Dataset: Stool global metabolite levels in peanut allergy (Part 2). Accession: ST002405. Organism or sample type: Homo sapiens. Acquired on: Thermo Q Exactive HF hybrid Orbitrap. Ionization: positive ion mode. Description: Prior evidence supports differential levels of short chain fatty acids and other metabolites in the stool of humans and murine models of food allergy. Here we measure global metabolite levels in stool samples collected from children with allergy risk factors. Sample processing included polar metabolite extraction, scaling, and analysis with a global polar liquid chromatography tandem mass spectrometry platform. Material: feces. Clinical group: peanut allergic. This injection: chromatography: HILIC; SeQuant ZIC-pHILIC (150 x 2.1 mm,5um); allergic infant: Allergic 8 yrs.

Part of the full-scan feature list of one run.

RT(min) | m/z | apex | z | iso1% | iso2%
7.22 | 323.1443 | 2.0e5 | - | - | -
7.22 | 270.1185 | 1.6e5 | - | - | -
7.22 | 137.0622 | 1.3e5 | - | - | -
7.25 | 273.0853 | 4.8e5 | - | - | -
7.25 | 129.0550 | 2.5e5 | - | - | -
7.25 | 139.0503 | 2.4e5 | - | - | -
7.25 | 114.0556 | 2.2e5 | - | - | -
7.25 | 240.1099 | 1.4e5 | - | - | -
7.25 | 130.0868 | 1.3e5 | - | - | -
7.25 | 180.0693 | 1.1e5 | - | - | -
7.25 | 210.1151 | 1.1e5 | - | - | -
7.25 | 120.0578 | 1.1e5 | - | - | -
7.27 | 215.1036 | 4.9e5 | - | - | -
7.27 | 253.1193 | 3.4e5 | - | - | -
7.27 | 272.1672 | 2.7e5 | - | - | -
7.27 | 164.0381 | 2.5e5 | - | - | -
7.27 | 239.0506 | 2.4e5 | - | - | -
7.27 | 74.0971 | 1.7e5 | - | - | -
7.27 | 240.1081 | 1.6e5 | - | - | -
7.27 | 201.1235 | 1.5e5 | - | - | -
7.27 | 199.0708 | 1.4e5 | - | - | -
7.27 | 216.0869 | 1.4e5 | - | - | -
7.27 | 219.0970 | 1.4e5 | - | - | -
7.27 | 137.0654 | 1.3e5 | 3 | 44 | -
7.27 | 224.0928 | 1.0e5 | - | - | -
7.30 | 183.0770 | 2.4e5 | - | - | -
7.30 | 206.0486 | 1.9e5 | - | - | -
7.30 | 218.1031 | 1.9e5 | - | - | -
7.30 | 199.1085 | 1.7e5 | - | - | -
7.30 | 243.0965 | 1.7e5 | - | - | -
7.30 | 111.0447 | 1.6e5 | - | - | -
7.30 | 211.0721 | 1.4e5 | - | - | -
7.30 | 260.1505 | 1.4e5 | - | - | -
7.30 | 81.0535 | 1.3e5 | - | - | -
7.30 | 268.0981 | 1.0e5 | - | - | -
7.30 | 182.0816 | 9.9e4 | - | - | -
7.32 | 112.0511 | 6.4e5 | - | - | -
7.32 | 155.0456 | 3.4e5 | - | - | -
7.32 | 205.1258 | 3.4e5 | - | - | -
7.32 | 148.0609 | 3.4e5 | - | - | -
